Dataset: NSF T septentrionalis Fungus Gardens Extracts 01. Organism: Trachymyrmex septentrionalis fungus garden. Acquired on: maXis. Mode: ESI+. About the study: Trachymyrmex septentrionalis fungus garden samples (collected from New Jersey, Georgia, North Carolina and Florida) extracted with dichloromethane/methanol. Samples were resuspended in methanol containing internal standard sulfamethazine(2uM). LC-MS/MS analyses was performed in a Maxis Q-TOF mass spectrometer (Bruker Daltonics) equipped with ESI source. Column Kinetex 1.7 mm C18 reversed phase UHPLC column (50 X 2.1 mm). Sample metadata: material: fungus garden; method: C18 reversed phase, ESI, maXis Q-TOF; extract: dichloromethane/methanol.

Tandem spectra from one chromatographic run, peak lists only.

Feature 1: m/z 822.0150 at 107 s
```text
[269.9026,143]
[290.0795,157]
[321.0272,121]
[367.2047,119]
[414.4061,116]
[467.1180,132]
[492.8619,105]
[496.1588,100]
[564.7534,110]
[569.2173,115]
[614.9227,113]
[620.0117,136]
[621.8804,130]
[666.9111,105]
[690.0026,138]
[694.0084,107]
[726.9583,130]
[822.0106,999]
```

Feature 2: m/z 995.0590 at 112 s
```text
[237.1107,143]
[277.0744,143]
[309.1626,108]
[350.0282,142]
[362.8418,106]
[399.8491,121]
[420.8776,104]
[458.0382,122]
[570.5418,117]
[591.0726,99]
[606.9598,99]
[693.1152,135]
[702.1361,114]
[758.8642,96]
[844.0851,122]
[922.0098,999]
[922.9993,187]
[923.0687,112]
```

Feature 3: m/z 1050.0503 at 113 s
```text
[185.0643,186]
[434.5014,180]
[474.9799,125]
[504.1820,115]
[530.9811,135]
[604.5447,107]
[659.0751,136]
[695.3130,119]
[725.9941,107]
[861.9192,104]
[864.2684,96]
[877.0333,107]
[893.1720,125]
[922.0120,999]
[947.2441,99]
[974.8245,102]
[1005.9742,150]
[1015.9843,209]
```

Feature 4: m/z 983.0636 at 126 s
```text
[357.0465,200]
[360.0349,132]
[414.2635,114]
[417.1482,139]
[422.9985,191]
[489.9135,132]
[522.0140,166]
[618.9238,141]
[663.8206,137]
[675.9228,137]
[722.6829,139]
[729.8100,147]
[783.9619,130]
[808.1199,114]
[813.1418,195]
[922.0144,999]
[923.0078,225]
[925.0344,128]
```

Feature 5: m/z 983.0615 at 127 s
```text
[281.1006,101]
[361.1226,125]
[403.9620,89]
[421.0911,95]
[551.8619,98]
[569.8395,174]
[694.8624,86]
[696.8742,92]
[733.0612,122]
[743.8370,95]
[753.0803,117]
[765.7104,106]
[803.0327,100]
[843.7492,92]
[922.0173,999]
[922.1686,98]
[923.0238,184]
[944.0061,207]
```

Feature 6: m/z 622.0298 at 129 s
```text
[265.9489,95]
[285.0359,102]
[319.1535,109]
[342.1775,104]
[346.9844,136]
[369.9638,97]
[375.9303,129]
[419.9914,111]
[428.0978,109]
[435.0955,94]
[454.1193,129]
[456.9532,94]
[506.8740,119]
[540.0071,252]
[558.0149,139]
[579.0956,97]
[581.1948,132]
[622.0308,999]
```

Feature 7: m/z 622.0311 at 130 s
```text
[201.0102,167]
[227.1189,90]
[275.0794,198]
[293.1096,121]
[356.0935,120]
[365.0336,129]
[366.8429,99]
[408.8658,96]
[413.9749,85]
[415.9841,85]
[418.0754,111]
[456.9281,92]
[477.9776,95]
[487.0678,86]
[539.9942,172]
[540.9911,85]
[561.1368,104]
[622.0314,999]
```

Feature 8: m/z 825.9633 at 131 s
```text
[235.0882,106]
[285.0383,101]
[304.0970,72]
[341.2109,64]
[349.9922,103]
[442.8812,83]
[453.0244,64]
[464.5596,79]
[529.0386,72]
[568.9933,92]
[619.1411,87]
[622.0549,73]
[632.6343,89]
[670.9458,60]
[733.1110,93]
[761.0140,90]
[822.0193,224]
[825.9617,999]
```

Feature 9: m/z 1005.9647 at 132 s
```text
[223.1051,113]
[356.0316,134]
[379.9590,120]
[451.5235,202]
[496.1877,139]
[528.8722,122]
[560.0638,120]
[572.9232,153]
[682.0342,119]
[683.0420,122]
[689.3951,109]
[721.9722,148]
[769.7076,136]
[877.9568,122]
[896.1951,119]
[922.0095,276]
[944.0118,632]
[1005.9556,999]
```

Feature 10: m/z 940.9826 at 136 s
```text
[229.7529,416]
[343.0621,693]
[349.9777,510]
[397.4242,787]
[424.4934,868]
[442.9828,839]
[479.0783,663]
[592.8837,496]
[643.8568,467]
[666.0718,802]
[728.2401,700]
[731.9922,532]
[751.1018,649]
[770.1196,751]
[776.9556,613]
[901.9771,700]
[902.0439,999]
[919.2021,452]
```

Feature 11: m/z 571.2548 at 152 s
```text
[176.0353,180]
[270.0921,192]
[279.0927,174]
[283.1487,271]
[292.1323,144]
[293.1724,512]
[295.1609,257]
[301.0731,999]
[302.0738,356]
[302.1558,190]
[318.9736,146]
[353.0537,172]
[420.4989,152]
[423.0492,148]
[431.0633,164]
[499.2733,160]
[507.0914,148]
[517.1315,170]
```

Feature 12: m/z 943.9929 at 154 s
```text
[326.0836,132]
[377.0146,159]
[398.0772,158]
[424.4885,123]
[584.0869,102]
[595.0193,153]
[598.2002,121]
[610.1595,112]
[626.9716,107]
[672.4775,123]
[686.1608,159]
[700.0522,134]
[726.9904,131]
[805.7018,118]
[856.9130,107]
[901.9930,167]
[922.9479,137]
[943.9900,999]
```

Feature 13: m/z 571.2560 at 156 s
```text
[194.1361,98]
[195.0502,115]
[236.0600,65]
[285.0755,66]
[291.1276,100]
[292.1720,72]
[293.0643,75]
[293.1684,343]
[293.2070,79]
[294.1691,91]
[295.0823,244]
[297.0926,67]
[301.0719,999]
[302.0716,195]
[365.1360,85]
[370.0247,67]
[401.0670,94]
[525.0811,76]
```

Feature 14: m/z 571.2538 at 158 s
```text
[178.0485,99]
[226.0299,122]
[235.0020,105]
[237.1340,89]
[271.1656,115]
[291.1603,111]
[293.1706,366]
[295.1720,99]
[297.1228,92]
[299.1485,96]
[301.0720,999]
[302.0778,159]
[335.1003,124]
[338.2045,109]
[369.0438,95]
[409.0774,91]
[415.0820,96]
[529.1728,104]
```

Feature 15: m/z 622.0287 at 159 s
```text
[205.0458,134]
[208.0272,143]
[234.0305,165]
[247.0682,150]
[284.1773,134]
[309.1699,134]
[318.0657,165]
[331.2259,143]
[348.9922,149]
[352.1300,150]
[361.0404,138]
[377.0763,210]
[450.1172,150]
[466.1148,180]
[494.0682,150]
[539.9965,167]
[583.1806,138]
[622.0292,999]
```

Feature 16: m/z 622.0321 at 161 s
```text
[210.1139,111]
[241.0930,98]
[254.1454,92]
[275.0814,99]
[285.0971,94]
[324.9831,167]
[341.1143,112]
[342.1334,78]
[343.1441,96]
[393.1963,85]
[393.2364,94]
[415.9915,103]
[449.1696,108]
[498.0221,99]
[540.0098,126]
[558.0223,85]
[585.3701,95]
[622.0249,999]
```

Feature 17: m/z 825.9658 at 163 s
```text
[346.1397,173]
[449.0211,171]
[468.0526,229]
[475.1272,121]
[504.2869,142]
[510.1949,142]
[540.0157,144]
[573.0499,128]
[577.1278,147]
[595.2451,113]
[606.5474,159]
[690.1046,130]
[723.0891,116]
[730.0259,111]
[739.0803,130]
[805.6736,120]
[822.0209,270]
[825.9630,999]
```

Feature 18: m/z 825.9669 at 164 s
```text
[236.1054,103]
[244.0901,103]
[278.1005,150]
[358.1910,115]
[416.1141,134]
[452.0197,102]
[475.0203,127]
[477.1599,142]
[501.1132,123]
[555.2156,110]
[580.1104,107]
[581.9780,122]
[582.9512,121]
[612.9662,106]
[681.9960,109]
[683.1279,111]
[823.0458,135]
[825.9673,999]
```

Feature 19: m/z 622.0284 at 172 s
```text
[291.1578,121]
[321.0108,134]
[321.1126,168]
[333.2343,152]
[341.0888,138]
[343.1814,121]
[359.1070,145]
[366.0842,154]
[379.1192,159]
[396.1688,137]
[428.1630,141]
[437.0152,159]
[475.2347,126]
[522.5527,187]
[540.0203,124]
[558.0021,149]
[569.2360,130]
[622.0300,999]
```

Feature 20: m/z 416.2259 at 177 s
```text
[171.8964,143]
[177.1684,158]
[193.1258,176]
[202.1098,184]
[210.0865,175]
[214.8221,142]
[216.1227,999]
[217.1255,257]
[219.0379,194]
[223.1463,140]
[226.0571,161]
[275.0445,214]
[285.1915,244]
[289.1593,150]
[313.0427,175]
[316.1720,188]
[350.2406,186]
[398.1197,168]
```

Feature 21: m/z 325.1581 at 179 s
```text
[181.0990,123]
[203.1083,128]
[203.1544,151]
[211.1313,128]
[212.0102,175]
[216.1373,105]
[217.1040,103]
[221.1205,122]
[233.0384,110]
[241.0371,130]
[245.0825,146]
[288.0866,122]
[291.1152,163]
[293.1029,145]
[306.1308,137]
[306.1695,999]
[308.1685,186]
[325.1583,208]
```

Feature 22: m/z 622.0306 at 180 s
```text
[190.0913,120]
[234.9813,110]
[262.0957,91]
[263.1216,86]
[266.1632,92]
[271.1538,95]
[287.1689,92]
[307.0909,102]
[331.0152,89]
[343.1006,95]
[345.0039,90]
[352.1624,103]
[373.2623,90]
[437.2275,100]
[449.1506,91]
[449.9937,97]
[497.5563,104]
[622.0283,999]
```

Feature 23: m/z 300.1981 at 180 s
```text
[171.1147,156]
[179.1053,144]
[193.0883,210]
[194.1390,161]
[199.0815,147]
[200.1517,183]
[202.1061,999]
[206.0823,205]
[216.1217,413]
[217.1268,322]
[218.0315,186]
[222.0607,205]
[238.0805,183]
[245.1444,293]
[251.0928,166]
[263.0179,256]
[263.1197,147]
[281.0250,242]
```

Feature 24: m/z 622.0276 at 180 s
```text
[213.9438,97]
[239.0615,119]
[249.1534,123]
[311.0482,104]
[317.0613,97]
[323.2234,99]
[357.0414,156]
[363.0461,90]
[363.1369,124]
[369.0885,115]
[397.1248,119]
[467.1313,163]
[484.1459,119]
[533.1193,92]
[539.7229,108]
[540.0151,130]
[620.1990,99]
[622.0262,999]
```

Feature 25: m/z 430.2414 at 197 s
```text
[171.0782,168]
[196.1006,132]
[197.0920,109]
[206.0174,102]
[216.1251,999]
[217.1254,165]
[232.1368,123]
[243.1530,113]
[248.1100,106]
[261.1482,154]
[265.1232,130]
[291.1507,111]
[297.1878,123]
[319.1411,113]
[361.0518,121]
[370.2165,103]
[373.0681,112]
[377.3106,171]
```

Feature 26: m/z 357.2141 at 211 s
```text
[184.1308,103]
[195.1015,106]
[197.1328,106]
[202.1076,303]
[216.1219,999]
[217.1206,177]
[219.0962,97]
[221.0765,88]
[229.1239,243]
[231.1731,94]
[234.1249,106]
[241.1333,99]
[242.1471,110]
[250.1514,132]
[271.1322,89]
[277.0638,103]
[339.1049,178]
[355.2102,131]
```

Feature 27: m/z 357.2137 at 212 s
```text
[193.1182,182]
[202.1070,357]
[204.0492,208]
[205.0838,308]
[216.1222,999]
[217.1241,293]
[239.1243,176]
[249.0808,175]
[255.1293,217]
[257.0782,173]
[274.1556,176]
[277.1439,221]
[304.2047,186]
[319.1874,212]
[324.2169,184]
[337.1406,176]
[341.2445,256]
[355.2863,182]
```

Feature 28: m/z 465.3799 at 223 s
```text
[199.1135,179]
[209.0329,172]
[240.1796,132]
[261.1180,132]
[267.2047,770]
[268.2065,208]
[281.1423,137]
[296.2339,158]
[302.8008,174]
[305.1186,139]
[310.2534,178]
[323.2025,142]
[340.0908,133]
[342.1430,159]
[366.2762,999]
[367.2732,131]
[421.2169,281]
[465.3792,554]
```

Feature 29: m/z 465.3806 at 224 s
```text
[177.0563,146]
[195.1275,160]
[237.1622,140]
[255.1733,135]
[267.2058,544]
[275.0182,137]
[285.1592,147]
[286.1626,149]
[301.0699,213]
[301.1313,190]
[311.2378,181]
[366.2747,611]
[368.2810,169]
[372.1762,140]
[380.3316,161]
[395.1750,214]
[403.1570,149]
[465.3789,999]
```

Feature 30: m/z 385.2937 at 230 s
```text
[181.0914,118]
[183.1230,126]
[188.0748,111]
[191.1012,209]
[211.1525,125]
[213.1621,175]
[245.1564,159]
[247.1761,135]
[259.1645,209]
[260.0251,114]
[265.1516,215]
[276.1578,111]
[277.1448,187]
[277.1820,315]
[283.1700,123]
[285.1855,234]
[305.1762,130]
[385.2916,999]
```

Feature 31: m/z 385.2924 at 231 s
```text
[185.0939,104]
[194.9884,130]
[207.1197,101]
[209.1313,117]
[215.1069,103]
[240.1129,120]
[245.2105,118]
[247.1734,116]
[261.1894,151]
[271.1319,150]
[287.1662,150]
[288.1613,121]
[305.1707,158]
[333.1608,118]
[349.0324,103]
[351.2277,178]
[383.2777,104]
[385.2907,999]
```

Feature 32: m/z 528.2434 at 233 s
```text
[177.0891,115]
[178.1059,137]
[231.1381,122]
[263.0881,116]
[265.1263,117]
[265.1510,108]
[273.0807,114]
[281.1288,114]
[283.1539,138]
[301.1156,120]
[304.1937,107]
[311.1360,128]
[341.1678,111]
[352.9969,113]
[429.1446,111]
[430.1282,113]
[469.3103,115]
[528.2421,999]
```

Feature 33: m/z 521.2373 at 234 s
```text
[201.1010,165]
[237.1656,373]
[238.1652,161]
[263.1355,150]
[265.1344,201]
[273.1190,140]
[281.1441,160]
[283.1689,999]
[301.0978,139]
[301.1782,639]
[317.2091,153]
[323.1931,160]
[350.9697,137]
[384.4574,143]
[393.2770,214]
[505.2851,139]
[519.3044,173]
[521.2433,175]
```

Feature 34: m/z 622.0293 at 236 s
```text
[218.0818,215]
[221.0787,196]
[315.1541,194]
[327.1081,151]
[358.1688,206]
[371.0826,180]
[393.9882,220]
[420.1821,147]
[431.2032,173]
[447.2163,158]
[473.1643,160]
[487.2000,170]
[509.1577,147]
[604.3209,165]
[611.9553,177]
[619.2560,220]
[620.1996,193]
[622.0328,999]
```

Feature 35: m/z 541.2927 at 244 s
```text
[207.1015,163]
[219.0217,185]
[287.1235,165]
[298.0391,163]
[303.1067,180]
[311.1595,157]
[345.2318,182]
[358.2121,163]
[389.2081,179]
[412.1866,167]
[454.2295,174]
[460.7007,192]
[463.1501,174]
[473.1284,172]
[481.1587,185]
[523.2880,180]
[539.2822,335]
[541.3008,999]
```

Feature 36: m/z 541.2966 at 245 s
```text
[175.1139,186]
[199.1010,210]
[201.0925,188]
[204.1075,184]
[204.1397,176]
[205.1241,410]
[217.1203,178]
[263.1478,244]
[301.2095,194]
[324.0456,242]
[331.1453,242]
[350.6948,228]
[365.1466,214]
[429.1434,174]
[482.2532,204]
[496.3647,174]
[539.3043,539]
[541.2980,999]
```

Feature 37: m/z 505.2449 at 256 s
```text
[185.0976,191]
[211.1470,204]
[238.1596,298]
[239.1808,439]
[240.1810,340]
[249.1414,209]
[263.1166,218]
[272.1393,189]
[285.1852,648]
[313.1808,999]
[314.1826,449]
[333.1381,182]
[337.1718,191]
[366.0382,182]
[431.2332,192]
[467.0948,184]
[467.3156,264]
[503.3352,417]
```

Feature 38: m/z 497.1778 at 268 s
```text
[197.1303,94]
[204.1044,83]
[211.1085,83]
[227.0737,95]
[231.1019,106]
[233.1200,114]
[237.0761,373]
[257.1126,107]
[265.1294,123]
[269.1574,104]
[271.1659,89]
[365.2084,93]
[375.1814,98]
[383.1365,93]
[435.2950,84]
[480.2723,99]
[480.3097,87]
[497.1816,999]
```

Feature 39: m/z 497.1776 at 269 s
```text
[183.1069,107]
[195.0590,108]
[212.1478,104]
[214.0878,105]
[216.1233,100]
[219.1040,129]
[237.0779,203]
[271.2115,108]
[319.2404,160]
[337.2544,177]
[339.2049,97]
[369.2404,121]
[385.2398,101]
[409.2077,114]
[435.1897,111]
[439.1699,91]
[480.2862,93]
[497.1814,999]
```

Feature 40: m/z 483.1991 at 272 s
```text
[176.0704,84]
[203.1408,62]
[213.1267,81]
[226.1248,83]
[229.1306,79]
[230.1264,64]
[237.0739,999]
[237.1617,72]
[238.0761,183]
[247.0875,66]
[305.1917,64]
[369.1625,72]
[374.1696,72]
[406.0792,70]
[411.2657,72]
[448.3072,60]
[481.2820,81]
[483.1956,535]
```

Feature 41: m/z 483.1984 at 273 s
```text
[189.1657,113]
[197.0841,111]
[203.1072,115]
[207.1226,110]
[237.0755,999]
[268.1893,157]
[269.1180,122]
[308.2051,111]
[311.2054,133]
[316.1999,125]
[339.1141,120]
[359.2460,125]
[372.0708,130]
[383.2544,166]
[403.2491,150]
[454.3120,117]
[467.3006,136]
[483.2029,688]
```

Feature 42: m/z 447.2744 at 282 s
```text
[187.1510,358]
[191.1110,254]
[211.1423,254]
[241.1603,225]
[247.0993,225]
[247.1391,327]
[248.1367,239]
[254.1641,221]
[255.2331,250]
[287.2319,320]
[291.1797,244]
[301.1778,266]
[337.2505,219]
[355.2603,999]
[356.2626,229]
[357.1697,310]
[366.2602,291]
[387.2195,383]
```

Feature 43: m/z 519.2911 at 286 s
```text
[220.1523,170]
[229.1177,204]
[246.0365,193]
[249.1923,178]
[269.1699,207]
[281.1541,193]
[291.2588,191]
[408.4915,207]
[419.1803,206]
[443.2393,857]
[461.2506,999]
[462.2527,238]
[471.3285,191]
[501.2828,902]
[505.1171,215]
[517.2377,288]
[517.7910,175]
[519.2917,533]
```

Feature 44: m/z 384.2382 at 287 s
```text
[188.1187,113]
[199.1444,133]
[206.0685,122]
[207.1012,108]
[211.1485,200]
[215.1129,111]
[228.0381,128]
[231.0721,115]
[253.1980,175]
[257.1559,151]
[259.2101,124]
[270.2027,143]
[275.1886,108]
[299.1986,999]
[309.1375,135]
[315.1857,138]
[346.2714,122]
[348.0481,121]
```

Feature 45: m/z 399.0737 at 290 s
```text
[227.1397,181]
[230.9551,196]
[239.0234,139]
[240.1895,142]
[257.0740,171]
[273.1357,150]
[291.2077,166]
[293.1771,150]
[301.0681,142]
[333.1907,154]
[343.0057,404]
[343.0424,260]
[361.0214,603]
[362.0228,275]
[368.2115,177]
[379.0339,999]
[380.0393,202]
[383.0542,164]
```

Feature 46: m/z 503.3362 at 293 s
```text
[185.1367,152]
[189.1686,160]
[193.1630,121]
[205.1580,295]
[209.1337,178]
[217.1606,187]
[249.1459,126]
[285.1797,160]
[421.3050,206]
[429.3046,125]
[439.3177,216]
[440.2969,124]
[449.3028,122]
[457.3315,341]
[467.3139,237]
[483.3058,203]
[485.3287,226]
[503.3394,999]
```

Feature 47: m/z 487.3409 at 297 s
```text
[185.1306,114]
[187.1499,135]
[205.1561,145]
[217.1536,157]
[229.1595,222]
[235.1626,113]
[255.2210,123]
[257.1508,139]
[277.1929,122]
[283.1417,141]
[302.0580,126]
[312.1946,115]
[327.2277,125]
[359.2064,115]
[427.1864,121]
[469.3213,180]
[485.3274,118]
[487.3380,999]
```

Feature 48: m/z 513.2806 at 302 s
```text
[191.1388,179]
[226.0812,182]
[235.1785,167]
[287.2332,182]
[301.2187,205]
[311.2386,223]
[317.2431,203]
[367.2679,194]
[383.1820,180]
[383.2580,244]
[387.2082,353]
[391.2787,184]
[397.2916,175]
[416.2881,182]
[426.8296,223]
[455.2825,524]
[511.2123,177]
[513.2870,999]
```

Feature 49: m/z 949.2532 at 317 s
```text
[201.0534,393]
[277.0894,112]
[287.0552,492]
[305.0795,390]
[305.1421,99]
[319.0969,115]
[325.1178,157]
[337.1074,999]
[338.1090,231]
[355.1219,268]
[356.1160,104]
[407.0861,115]
[518.2085,99]
[647.1984,129]
[713.0551,104]
[762.1562,122]
[794.0661,98]
[805.1835,114]
```

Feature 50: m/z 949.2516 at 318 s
```text
[201.0558,210]
[202.0631,183]
[219.0785,157]
[287.0531,206]
[288.0530,218]
[305.0772,238]
[305.1833,169]
[325.1115,459]
[337.1085,999]
[338.1057,160]
[371.0726,167]
[391.1152,180]
[480.4856,153]
[587.1987,157]
[605.2047,152]
[663.2120,291]
[922.0095,206]
[944.1788,172]
```

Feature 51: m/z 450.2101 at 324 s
```text
[188.1411,148]
[203.1421,123]
[225.0867,111]
[227.0682,148]
[230.1274,208]
[233.1119,132]
[238.0386,146]
[264.1431,117]
[283.1783,152]
[330.1693,325]
[335.2460,138]
[355.2189,125]
[390.1848,999]
[391.2033,188]
[415.2977,148]
[423.1525,144]
[435.2530,132]
[450.2107,126]
```

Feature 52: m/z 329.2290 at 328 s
```text
[170.9263,145]
[171.1140,88]
[225.1619,136]
[229.1398,87]
[230.0331,94]
[240.1088,91]
[242.1192,72]
[249.1489,92]
[251.1305,94]
[257.1959,64]
[276.8741,80]
[292.9386,112]
[301.1334,77]
[302.2040,74]
[309.1071,86]
[311.2807,99]
[313.1950,101]
[329.2300,999]
```

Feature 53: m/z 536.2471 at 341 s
```text
[187.1488,192]
[214.1604,999]
[215.1635,313]
[275.1584,206]
[279.1375,198]
[311.1653,192]
[356.1772,589]
[360.1490,190]
[361.0177,220]
[410.6598,255]
[416.2081,727]
[417.1986,402]
[424.2920,229]
[439.3406,183]
[454.2534,208]
[476.2274,968]
[477.2382,500]
[536.2513,983]
```

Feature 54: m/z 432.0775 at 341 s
```text
[175.1089,164]
[179.1798,152]
[197.1405,144]
[203.1049,142]
[213.1586,134]
[245.1465,188]
[251.1132,154]
[273.1887,145]
[281.0882,142]
[287.1203,201]
[321.0074,139]
[323.2360,159]
[324.9999,536]
[325.9947,164]
[343.0116,719]
[361.0222,957]
[379.0333,999]
[381.0494,270]
```

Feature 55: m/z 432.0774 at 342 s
```text
[175.1465,188]
[193.1202,158]
[215.1421,172]
[255.1357,177]
[256.9487,152]
[275.0252,182]
[283.2025,163]
[289.0678,193]
[289.1796,216]
[325.0034,568]
[327.1299,180]
[343.0141,509]
[344.0595,150]
[359.1098,144]
[361.0203,999]
[362.0225,207]
[379.0366,362]
[390.0939,172]
```

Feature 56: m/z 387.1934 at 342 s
```text
[165.0682,52]
[175.0156,999]
[175.0576,71]
[181.1210,95]
[217.0732,59]
[227.0451,124]
[229.0472,51]
[231.0782,272]
[233.0671,49]
[237.9288,47]
[245.0668,59]
[255.2156,57]
[275.0699,384]
[276.0629,65]
[321.0158,44]
[324.0797,48]
[331.1302,620]
[332.1339,172]
```

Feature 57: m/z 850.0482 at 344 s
```text
[295.0514,33]
[305.1324,30]
[355.0827,58]
[409.1692,60]
[410.1835,39]
[416.1119,34]
[461.2805,31]
[463.2626,42]
[484.1268,34]
[501.0999,47]
[561.1425,171]
[562.1371,75]
[659.3510,35]
[675.9725,61]
[703.2722,41]
[808.0040,999]
[809.0076,170]
[809.5565,30]
```

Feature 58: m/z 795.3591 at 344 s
```text
[184.0666,160]
[231.1343,170]
[257.1602,194]
[270.9378,141]
[387.1326,205]
[389.1992,256]
[409.1725,999]
[410.1777,260]
[410.2585,140]
[411.1798,138]
[461.2975,164]
[473.3357,151]
[481.2165,168]
[586.0106,173]
[597.2747,155]
[713.2700,162]
[735.3082,183]
[774.0372,185]
```

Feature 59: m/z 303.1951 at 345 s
```text
[175.1141,296]
[177.1525,114]
[187.1259,147]
[199.1456,440]
[201.1314,111]
[203.1405,130]
[213.1232,163]
[213.1618,259]
[239.1763,185]
[242.1743,117]
[243.1689,107]
[248.1583,114]
[255.2101,131]
[257.1626,105]
[257.1887,999]
[258.1956,136]
[285.1806,250]
[303.1934,598]
```

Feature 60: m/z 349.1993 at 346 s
```text
[202.9755,160]
[203.1035,133]
[215.1909,137]
[238.1761,137]
[243.0561,140]
[259.0417,135]
[261.1076,999]
[262.1100,165]
[263.1108,53]
[287.1965,182]
[299.1969,228]
```

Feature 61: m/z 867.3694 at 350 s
```text
[289.0975,107]
[305.2090,101]
[321.2383,104]
[371.2249,114]
[434.2585,113]
[437.1982,310]
[437.3289,114]
[438.1941,155]
[444.7794,129]
[453.1660,999]
[454.1716,138]
[569.6884,103]
[637.2280,96]
[710.4431,102]
[711.3163,94]
[808.3220,122]
[808.3752,106]
[867.3771,199]
```

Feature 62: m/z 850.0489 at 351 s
```text
[287.0519,28]
[288.0658,29]
[368.0527,35]
[395.2317,29]
[415.2127,47]
[437.1938,792]
[438.1977,191]
[439.1860,37]
[449.1337,36]
[516.3041,36]
[596.2409,36]
[694.0040,28]
[695.0277,31]
[807.9995,999]
[809.0046,319]
[810.0033,77]
[816.8353,34]
[840.7830,44]
```

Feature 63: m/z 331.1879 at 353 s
```text
[189.1310,92]
[209.0552,91]
[211.1448,106]
[229.1058,75]
[231.0974,34]
[240.0236,85]
[243.1113,134]
[262.0597,97]
[285.1065,77]
[289.1860,104]
[291.1357,62]
[305.1101,63]
[311.1887,94]
[324.2172,114]
[324.8826,87]
[329.1894,67]
[331.1906,999]
```

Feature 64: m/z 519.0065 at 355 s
```text
[173.0912,86]
[180.0973,82]
[184.0724,999]
[185.0790,115]
[231.1367,64]
[238.0332,71]
[333.1982,62]
[360.1606,86]
[366.1746,85]
[395.4782,108]
[454.7495,70]
[468.3158,64]
[477.2506,63]
[484.2099,65]
[503.3004,67]
[516.3260,119]
[517.2169,64]
[517.3480,100]
```

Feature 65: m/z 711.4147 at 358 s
```text
[245.1005,54]
[271.1739,46]
[331.1953,155]
[347.1891,85]
[349.2030,235]
[365.1965,80]
[367.2126,214]
[369.2152,54]
[375.1826,398]
[376.1849,117]
[377.1908,44]
[393.1975,646]
[394.1959,112]
[396.2022,50]
[411.2038,999]
[412.2071,238]
[653.2706,65]
[711.4178,247]
```

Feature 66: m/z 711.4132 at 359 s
```text
[331.2003,125]
[332.1906,129]
[337.1781,118]
[349.2019,149]
[365.1988,157]
[367.2212,230]
[373.1583,144]
[375.1823,619]
[376.1874,189]
[393.1935,796]
[394.1985,138]
[411.2031,999]
[412.2076,225]
[413.2064,94]
[593.2394,134]
[653.2847,209]
[709.3912,121]
[711.4201,162]
```

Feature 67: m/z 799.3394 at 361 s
```text
[179.0637,159]
[179.1424,181]
[270.9058,236]
[337.1045,565]
[357.2138,172]
[401.0905,188]
[423.0238,172]
[456.9600,172]
[481.2861,193]
[503.3128,195]
[513.9244,170]
[606.1022,159]
[623.7789,191]
[647.6385,177]
[739.3082,677]
[741.3322,172]
[795.4695,168]
[799.3332,999]
```

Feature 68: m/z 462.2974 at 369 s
```text
[182.0639,132]
[189.1603,140]
[201.1635,103]
[219.1473,132]
[237.1818,93]
[240.1253,104]
[263.2389,184]
[273.2212,107]
[297.1896,246]
[322.1818,116]
[337.2724,999]
[338.2793,259]
[344.2754,93]
[357.2863,93]
[358.9816,114]
[415.2311,99]
[417.3276,123]
[436.2230,91]
```

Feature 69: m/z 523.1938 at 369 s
```text
[175.1128,67]
[201.0930,67]
[216.1131,81]
[221.0911,85]
[223.1296,57]
[224.1587,66]
[243.1619,91]
[263.2343,55]
[279.1903,61]
[294.1468,64]
[337.2715,266]
[338.2737,98]
[361.2796,59]
[365.2817,59]
[428.3584,76]
[463.1722,999]
[464.1735,175]
[465.1780,70]
```

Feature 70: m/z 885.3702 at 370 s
```text
[258.9634,72]
[263.1262,90]
[299.2085,67]
[324.2149,85]
[349.1561,72]
[389.2685,89]
[440.2946,68]
[488.2177,80]
[505.1594,91]
[556.7396,76]
[583.6695,72]
[585.2054,67]
[789.2782,70]
[825.3514,219]
[826.3557,89]
[843.9892,102]
[849.4652,68]
[885.3754,999]
```

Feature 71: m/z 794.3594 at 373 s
```text
[184.0756,49]
[293.2096,50]
[353.2297,98]
[393.3007,42]
[417.1894,42]
[448.8393,47]
[479.3015,44]
[542.3293,42]
[545.0130,46]
[546.2762,42]
[615.2832,80]
[665.1071,40]
[674.3159,106]
[675.3188,117]
[734.3365,508]
[735.3410,194]
[754.1589,43]
[794.3606,999]
```

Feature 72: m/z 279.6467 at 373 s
```text
[181.0296,178]
[184.0687,163]
[188.0684,116]
[215.8824,128]
[219.2073,161]
[222.8973,69]
[228.9738,152]
[237.1131,147]
[240.0995,999]
[241.1023,211]
[243.0839,158]
[276.0484,116]
[278.1051,173]
```

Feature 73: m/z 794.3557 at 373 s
```text
[203.0239,48]
[293.2065,78]
[307.1939,48]
[353.2346,48]
[365.1764,57]
[366.2986,47]
[465.0851,43]
[513.3331,49]
[542.3224,96]
[561.1417,48]
[613.7533,59]
[639.1835,54]
[674.3131,143]
[734.3334,428]
[735.3375,156]
[736.3302,50]
[791.4365,49]
[794.3575,999]
```

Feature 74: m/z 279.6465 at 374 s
```text
[132.9253,190]
[171.0779,318]
[181.0285,234]
[184.0742,999]
[189.0458,163]
[207.1788,169]
[222.0929,390]
[224.1031,440]
[228.9772,180]
[240.0987,508]
[241.1077,146]
[248.0350,169]
[258.0355,329]
```
